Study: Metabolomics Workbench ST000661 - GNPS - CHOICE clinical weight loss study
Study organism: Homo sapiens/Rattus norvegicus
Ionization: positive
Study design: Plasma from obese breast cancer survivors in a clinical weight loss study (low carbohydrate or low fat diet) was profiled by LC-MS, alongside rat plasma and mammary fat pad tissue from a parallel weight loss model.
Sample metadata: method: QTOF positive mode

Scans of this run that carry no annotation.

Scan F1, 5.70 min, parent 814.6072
Ion m/z:
184.0734 631.4675 755.4617 756.5528
Abundance:
0.16 0.10 0.12 1.00

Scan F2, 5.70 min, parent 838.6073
Ion m/z:
184.0736 577.5219 578.5237 780.5538 838.6005
Abundance:
0.13 0.02 0.12 1.00 0.18

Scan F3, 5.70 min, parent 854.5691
Ion m/z:
184.0735 476.3080 502.3276 573.4885 575.7230 577.5156 600.2911 669.4605 671.4915 794.4988 795.4879 795.5202 837.5533 854.5648
Abundance:
0.14 0.01 0.01 0.02 0.01 0.25 0.01 0.01 0.02 0.03 0.01 0.01 0.02 1.00

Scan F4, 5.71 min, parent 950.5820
Ion m/z:
184.0735 756.5536 950.5797
Abundance:
0.12 1.00 0.30

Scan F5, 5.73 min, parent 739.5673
Ion m/z:
184.0736 556.4960 598.4809 598.4987 680.4662 680.4984 739.5569
Abundance:
0.19 0.20 0.02 0.07 0.02 0.17 1.00

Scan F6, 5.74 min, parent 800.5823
Ion m/z:
163.1116 184.0738 185.0750 186.0764 783.5082 798.0632 800.5763
Abundance:
0.01 0.23 0.02 0.02 0.01 0.03 1.00

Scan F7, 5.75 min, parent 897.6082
Ion m/z:
184.0735 703.5721 897.6005
Abundance:
0.25 1.00 0.14

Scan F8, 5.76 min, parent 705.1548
Ion m/z:
86.0985 125.0003 184.0737 185.0765 686.5676
Abundance:
0.03 0.06 1.00 0.19 0.03

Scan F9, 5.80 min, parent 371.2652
Ion m/z:
136.9383 162.9498 195.0352 195.0566 222.0227 264.2673 362.2624 371.2669
Abundance:
0.03 0.24 0.21 0.07 0.18 0.25 0.45 1.00

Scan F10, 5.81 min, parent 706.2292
Ion m/z:
86.0978 125.0010 184.0735 185.0760 186.0784 687.5790 703.3279 704.5761
Abundance:
0.02 0.05 1.00 0.31 0.17 0.04 0.03 0.03

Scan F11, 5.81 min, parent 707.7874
Ion m/z:
184.0737 185.0762 186.0775 187.0810 188.0818 689.5810
Abundance:
1.00 0.41 0.41 0.12 0.03 0.03

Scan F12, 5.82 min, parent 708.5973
Ion m/z:
125.0014 184.0733 185.0768 186.0776 186.0994 187.0792 188.0836 649.4989 706.3655
Abundance:
0.03 1.00 0.38 0.28 0.02 0.08 0.03 0.07 0.02

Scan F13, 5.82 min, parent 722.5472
Ion m/z:
184.0740 264.2697 346.0196 462.7994 502.4966 520.5079 652.4290 656.4341 682.4481 682.4869 693.0102 720.2639 720.2886 722.5480
Abundance:
0.03 0.02 0.02 0.01 0.12 0.11 0.02 0.01 0.04 0.02 0.08 0.01 0.01 1.00

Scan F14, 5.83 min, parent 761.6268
Ion m/z:
184.0732 703.5734
Abundance:
0.36 1.00

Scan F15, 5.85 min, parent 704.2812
Ion m/z:
86.0993 125.0006 184.0740 185.0772 685.5635 686.5685 702.3476
Abundance:
0.03 0.05 1.00 0.12 0.03 0.02 0.03

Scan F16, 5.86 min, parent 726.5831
Ion m/z:
146.9839 184.0752 521.5061 542.4943 543.4944 666.4835 667.4864 724.2480
Abundance:
0.02 0.04 0.03 0.09 0.61 0.14 1.00 0.03

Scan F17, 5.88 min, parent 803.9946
Ion m/z:
125.0023 184.0740 185.0784 502.3269 502.3468 520.3381 599.5007 620.4752 744.4523 744.5492 745.5572 782.5690 783.5659 784.5696
Abundance:
0.09 1.00 0.07 0.03 0.05 0.03 0.02 0.04 0.02 0.05 0.73 0.39 0.06 0.07

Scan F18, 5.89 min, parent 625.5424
Ion m/z:
195.0380 237.0801 603.5363
Abundance:
0.19 0.84 1.00

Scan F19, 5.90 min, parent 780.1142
Ion m/z:
125.0010 184.0749 504.3461 574.4747 596.4727 720.4559 756.5540
Abundance:
0.10 1.00 0.04 0.05 0.08 0.06 0.13

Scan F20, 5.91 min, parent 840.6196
Ion m/z:
184.0738 782.5690 840.6110
Abundance:
0.15 1.00 0.28

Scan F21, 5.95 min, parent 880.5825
Ion m/z:
184.0730 603.5336 863.5657 880.5800
Abundance:
0.09 1.00 0.21 0.59

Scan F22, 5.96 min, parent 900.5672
Ion m/z:
184.0734 627.5396 627.5515 706.5389 783.5711 840.5425 900.5636
Abundance:
0.15 0.04 0.03 1.00 0.06 0.09 0.53

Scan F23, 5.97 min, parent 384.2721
Ion m/z:
86.0973 104.1088 118.9222 136.9328 162.9465 180.9630 184.0717 222.0200 240.0227 262.2510 292.3044 322.2486 375.2681 384.2729
Abundance:
0.03 0.02 0.05 0.04 0.23 0.04 0.03 0.09 0.04 0.09 0.03 0.03 0.28 1.00

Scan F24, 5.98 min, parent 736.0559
Ion m/z:
125.0007 184.0743 185.0751 186.0793 476.3120 502.4979 520.5119 522.5121 529.5078 552.5309 676.5264 706.5206 732.5494 736.0599
Abundance:
0.06 0.65 0.06 0.05 0.04 0.07 0.04 0.10 0.04 0.12 0.15 0.14 0.16 1.00

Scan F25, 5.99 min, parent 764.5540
Ion m/z:
184.0740 337.2729 568.5042 623.5023 692.4957 706.5277 706.5762 762.1208 764.5524
Abundance:
0.17 0.04 0.03 0.51 0.03 0.02 0.01 0.01 1.00

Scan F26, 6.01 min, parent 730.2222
Ion m/z:
125.0010 184.0734 185.0733 711.5901
Abundance:
0.03 1.00 0.02 0.02

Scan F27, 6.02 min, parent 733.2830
Ion m/z:
125.0003 184.0736 185.0766 730.2372
Abundance:
0.04 1.00 0.12 0.02

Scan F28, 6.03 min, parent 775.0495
Ion m/z:
184.0718 439.2187 522.5296 550.3237 571.4750 646.9373 684.4701 712.2704 775.0490
Abundance:
0.04 0.03 0.16 0.10 0.02 0.06 0.06 0.02 1.00

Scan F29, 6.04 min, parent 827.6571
Ion m/z:
124.9956 184.0736 185.0754 478.3262 480.3440 551.3373 623.5040 627.5283 644.5464 699.4105 768.5417 774.5306 810.5548 827.6596
Abundance:
0.03 0.78 0.03 0.09 0.05 0.09 0.03 0.14 0.04 0.06 0.05 0.03 0.03 1.00

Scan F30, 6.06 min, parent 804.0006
Ion m/z:
125.0011 166.0625 184.0729 185.0778 185.0970 684.4921 782.5552 782.5851 783.5698 784.5517 784.5853
Abundance:
0.06 0.04 1.00 0.02 0.02 0.03 0.05 0.03 0.10 0.03 0.05

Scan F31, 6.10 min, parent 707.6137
Ion m/z:
125.0005 184.0738 185.0768 186.0791
Abundance:
0.03 1.00 0.26 0.11

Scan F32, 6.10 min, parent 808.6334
Ion m/z:
125.0009 184.0744 185.0770 186.0786 806.0110
Abundance:
0.04 1.00 0.32 0.12 0.10

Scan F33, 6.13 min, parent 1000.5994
Ion m/z:
184.0725 806.5702 1000.5914
Abundance:
0.11 1.00 0.18

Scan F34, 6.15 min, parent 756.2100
Ion m/z:
184.0739
Abundance:
1.00

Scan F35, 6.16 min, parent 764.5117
Ion m/z:
125.0020 166.0655 184.0753 239.2396 496.3372 502.3296 575.5052 623.5037 758.5722
Abundance:
0.09 0.03 0.50 0.03 0.03 0.04 0.06 1.00 0.36

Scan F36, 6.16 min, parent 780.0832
Ion m/z:
184.0744 185.0776 758.5676 758.6126 759.5734 760.2964 760.5795
Abundance:
0.61 0.05 0.80 0.03 1.00 0.05 0.24

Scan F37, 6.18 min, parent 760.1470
Ion m/z:
86.0988 125.0007 184.0742 185.0769 757.1668
Abundance:
0.02 0.06 1.00 0.16 0.03

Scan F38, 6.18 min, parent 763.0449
Ion m/z:
86.0979 87.1021 125.0006 184.0745 185.0759 186.0780 187.0131 187.0799 188.0799 760.1670
Abundance:
0.03 0.03 0.13 1.00 0.39 0.41 0.03 0.08 0.05 0.03

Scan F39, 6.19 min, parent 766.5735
Ion m/z:
184.0741 623.5098 624.5109 625.5119 766.5674
Abundance:
0.25 0.07 0.11 0.82 1.00

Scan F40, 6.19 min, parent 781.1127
Ion m/z:
146.9855 184.0739 185.0746 597.4765 597.4946 721.4838 758.5810 759.5615
Abundance:
0.11 1.00 0.10 0.29 0.37 0.74 0.13 0.26

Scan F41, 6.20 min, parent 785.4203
Ion m/z:
125.0004 184.0737 185.0765 186.0788 783.1096
Abundance:
0.04 1.00 0.32 0.18 0.05

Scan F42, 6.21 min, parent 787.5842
Ion m/z:
184.0743 185.0770 185.0900 186.0766 187.0797 646.4713 758.5577 782.5721 784.5859 787.5871
Abundance:
0.16 0.05 0.01 0.10 0.04 0.01 0.02 0.01 0.02 1.00

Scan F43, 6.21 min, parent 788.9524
Ion m/z:
184.0739 185.0788 186.0844
Abundance:
1.00 0.25 0.18

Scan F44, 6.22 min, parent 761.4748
Ion m/z:
125.0009 184.0737 185.0768 186.0783 187.0812 759.1640
Abundance:
0.04 1.00 0.41 0.29 0.04 0.06

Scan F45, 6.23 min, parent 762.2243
Ion m/z:
86.0989 124.9995 184.0735 185.0763 186.0782 187.0812 758.5708 759.5594
Abundance:
0.03 0.05 1.00 0.41 0.32 0.03 0.02 0.03

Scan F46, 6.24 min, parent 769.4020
Ion m/z:
86.1023 184.0735 184.1013 185.0769 465.3120 502.3432 626.5300 627.5208 628.5176 758.5683 759.5763 760.5727 761.5759 762.5648
Abundance:
0.03 1.00 0.04 0.10 0.08 0.25 0.07 0.04 0.09 0.87 0.53 0.79 0.54 0.12

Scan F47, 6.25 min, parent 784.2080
Ion m/z:
86.0982 125.0009 184.0737 185.0767
Abundance:
0.02 0.05 1.00 0.15

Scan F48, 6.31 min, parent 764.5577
Ion m/z:
579.5325 623.5027
Abundance:
0.41 1.00

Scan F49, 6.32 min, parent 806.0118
Ion m/z:
184.0732 185.0780 579.5504 622.4828 623.5056 746.4767 747.5312 747.5764 780.5568 784.5761 785.5829 785.6129
Abundance:
1.00 0.08 0.21 0.33 0.66 0.47 0.16 0.67 0.11 0.39 0.40 0.82

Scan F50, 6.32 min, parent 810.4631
Ion m/z:
125.0003 184.0732 185.0759 186.0773 808.0264
Abundance:
0.03 1.00 0.27 0.08 0.05

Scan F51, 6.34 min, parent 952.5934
Ion m/z:
184.0726 758.5694 952.6007
Abundance:
0.15 1.00 0.19

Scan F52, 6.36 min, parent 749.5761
Ion m/z:
184.0739 185.0772 186.0777 359.2578 360.2610 361.2736 362.2782 388.2613 389.2633 390.2740 391.2709 391.2982 608.5096 749.5766
Abundance:
0.18 0.07 0.06 0.08 0.09 0.04 0.06 0.03 0.05 0.06 0.02 0.03 0.12 1.00

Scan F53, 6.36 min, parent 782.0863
Ion m/z:
86.0952 184.0744 253.2475 253.2760 579.5367 579.5730 722.4732
Abundance:
0.04 0.99 0.06 0.09 1.00 0.07 0.18

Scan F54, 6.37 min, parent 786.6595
Ion m/z:
86.0987 125.0006 184.0739 185.0766 186.0780 784.0921
Abundance:
0.02 0.05 1.00 0.45 0.19 0.11

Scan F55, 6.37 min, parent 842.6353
Ion m/z:
184.0735 784.5847 842.6268
Abundance:
0.24 1.00 0.52

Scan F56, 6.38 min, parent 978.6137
Ion m/z:
184.0734 784.5839 978.6083
Abundance:
0.11 1.00 0.17

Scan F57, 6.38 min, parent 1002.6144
Ion m/z:
124.9974 184.0739 808.5851 1002.6160
Abundance:
0.03 0.19 1.00 0.24

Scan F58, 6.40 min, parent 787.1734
Ion m/z:
86.0987 125.0015 184.0740 185.0772 186.0783 784.1066 785.5874
Abundance:
0.02 0.06 1.00 0.30 0.11 0.03 0.03

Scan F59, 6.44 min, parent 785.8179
Ion m/z:
86.0994 125.0010 184.0747 184.8566 184.9706 185.0766 497.3427 783.0977
Abundance:
0.04 0.09 1.00 0.05 0.02 0.37 0.02 0.15

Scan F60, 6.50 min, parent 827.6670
Ion m/z:
86.0990 184.0735 185.0759 463.3362 465.3382 573.4463 603.5419 750.5818 769.5688 769.5941 769.6507 809.6614 825.0402 827.6589
Abundance:
0.02 0.38 0.01 0.08 0.01 0.01 0.01 0.01 0.02 0.05 0.01 0.04 0.02 1.00

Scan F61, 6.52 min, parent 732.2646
Ion m/z:
124.9992 184.0732 185.0764 713.5968
Abundance:
0.06 1.00 0.08 0.04

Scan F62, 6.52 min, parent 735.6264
Ion m/z:
125.0005 184.0737 185.0764 733.2369
Abundance:
0.04 1.00 0.29 0.07

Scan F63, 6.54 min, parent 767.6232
Ion m/z:
125.0001 184.0736 185.0765 339.2899 340.2938 527.3293 625.5184 626.5213 765.1467
Abundance:
0.02 0.99 0.15 0.05 0.05 0.03 0.08 1.00 0.05

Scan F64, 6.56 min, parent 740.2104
Ion m/z:
184.0702 599.5046
Abundance:
0.09 1.00

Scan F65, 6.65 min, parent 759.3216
Ion m/z:
86.0991 124.9995 184.0740 185.0765 740.6185
Abundance:
0.02 0.03 1.00 0.14 0.05

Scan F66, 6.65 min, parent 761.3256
Ion m/z:
86.0990 125.0007 184.0742 185.0764 758.1763
Abundance:
0.03 0.06 1.00 0.04 0.02

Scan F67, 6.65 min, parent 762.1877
Ion m/z:
86.0986 125.0004 184.0741 185.0768 759.1810
Abundance:
0.03 0.06 1.00 0.17 0.03

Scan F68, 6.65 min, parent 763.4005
Ion m/z:
125.0004 184.0739 185.0771 186.0780 187.0806
Abundance:
0.03 1.00 0.38 0.26 0.02

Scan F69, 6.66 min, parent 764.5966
Ion m/z:
184.0737 185.0766 186.0788 187.0809 340.2869 579.5336 764.5959
Abundance:
0.15 0.08 0.08 0.02 0.01 0.60 1.00

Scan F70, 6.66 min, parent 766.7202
Ion m/z:
184.0735 339.2894 579.5328 580.5323 581.5403 625.5177
Abundance:
0.25 0.02 0.03 0.02 0.13 1.00

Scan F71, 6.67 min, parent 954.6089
Ion m/z:
184.0736 760.5843 954.6133
Abundance:
0.14 1.00 0.19

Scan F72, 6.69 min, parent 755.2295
Ion m/z:
184.0862 266.2840 327.2905 337.2746 613.5155 613.5662 614.5179
Abundance:
0.06 0.04 0.08 0.25 1.00 0.21 0.73

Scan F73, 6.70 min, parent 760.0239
Ion m/z:
124.9998 184.0734 185.0764 186.0769 758.1605
Abundance:
0.04 1.00 0.12 0.03 0.04

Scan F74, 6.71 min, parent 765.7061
Ion m/z:
184.0724 579.5323 580.5377 624.5049
Abundance:
0.02 0.10 1.00 0.02

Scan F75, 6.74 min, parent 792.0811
Ion m/z:
125.0010 184.0739 185.0744 606.5589 651.5353 783.5786 783.6338 792.0729
Abundance:
0.06 1.00 0.08 0.04 0.18 0.03 0.03 0.12

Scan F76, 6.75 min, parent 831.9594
Ion m/z:
184.0729 185.0759 186.0768 627.5357 648.5769 772.5580 773.4948 773.6066 810.6046 811.6070
Abundance:
1.00 0.14 0.09 0.04 0.17 0.16 0.03 0.05 0.32 0.19

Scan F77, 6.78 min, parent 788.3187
Ion m/z:
86.0990 125.0009 184.0739 185.0766 186.0774 785.0911 786.5977
Abundance:
0.02 0.06 1.00 0.20 0.03 0.02 0.20

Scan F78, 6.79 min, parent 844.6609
Ion m/z:
184.0735 185.0735 784.1306 785.5612 786.5977
Abundance:
0.31 0.02 0.02 0.02 1.00

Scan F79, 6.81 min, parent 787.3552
Ion m/z:
125.0008 184.0740 185.0769 785.1071
Abundance:
0.05 1.00 0.07 0.02

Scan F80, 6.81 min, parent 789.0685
Ion m/z:
86.0986 125.0003 184.0738 185.0768 186.0780 786.1070
Abundance:
0.02 0.04 1.00 0.27 0.10 0.03

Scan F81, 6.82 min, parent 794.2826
Ion m/z:
125.0014 166.0590 184.0731 185.0770 186.0812 651.5419 652.5375 652.5787 653.5244 653.5419 760.5729 792.0886
Abundance:
0.04 0.02 1.00 0.12 0.07 0.04 0.70 0.02 0.16 0.43 0.04 0.06

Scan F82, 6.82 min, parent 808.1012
Ion m/z:
124.9982 184.0740 185.0813 652.5410 786.6043 787.5862 787.6227
Abundance:
0.05 1.00 0.13 0.18 0.53 0.20 0.34

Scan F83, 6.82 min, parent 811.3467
Ion m/z:
86.0990 125.0006 184.0740 185.0764 809.0292
Abundance:
0.02 0.04 1.00 0.10 0.03

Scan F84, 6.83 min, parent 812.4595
Ion m/z:
125.0004 184.0739 185.0765 186.0784 810.0246
Abundance:
0.04 1.00 0.24 0.08 0.05

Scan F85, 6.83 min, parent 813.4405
Ion m/z:
125.0005 184.0736 185.0769 186.0775 811.0359 813.4336
Abundance:
0.04 1.00 0.31 0.21 0.05 0.02

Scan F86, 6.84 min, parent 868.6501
Ion m/z:
184.0735 810.6007 868.6393
Abundance:
0.15 1.00 0.12

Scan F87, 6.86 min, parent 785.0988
Ion m/z:
125.0013 184.0743 185.0784
Abundance:
0.06 1.00 0.13

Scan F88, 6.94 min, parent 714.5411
Ion m/z:
280.3091 325.2807 337.2731 337.3061 339.2872 376.2651 378.2770 573.5220 714.5364
Abundance:
0.02 0.05 0.42 0.06 0.04 0.05 0.19 0.25 1.00

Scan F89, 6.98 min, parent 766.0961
Ion m/z:
125.0001 184.0730 306.2933 580.5402 601.6233 603.5355 627.5223 744.5905 757.5144 766.0900
Abundance:
0.03 0.36 0.02 0.08 0.04 1.00 0.03 0.05 0.03 0.14

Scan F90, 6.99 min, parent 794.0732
Ion m/z:
124.9967 184.0736 610.5621 652.5303 653.5445
Abundance:
0.07 1.00 0.06 0.03 0.35

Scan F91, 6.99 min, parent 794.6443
Ion m/z:
184.0739 653.5507
Abundance:
0.38 1.00
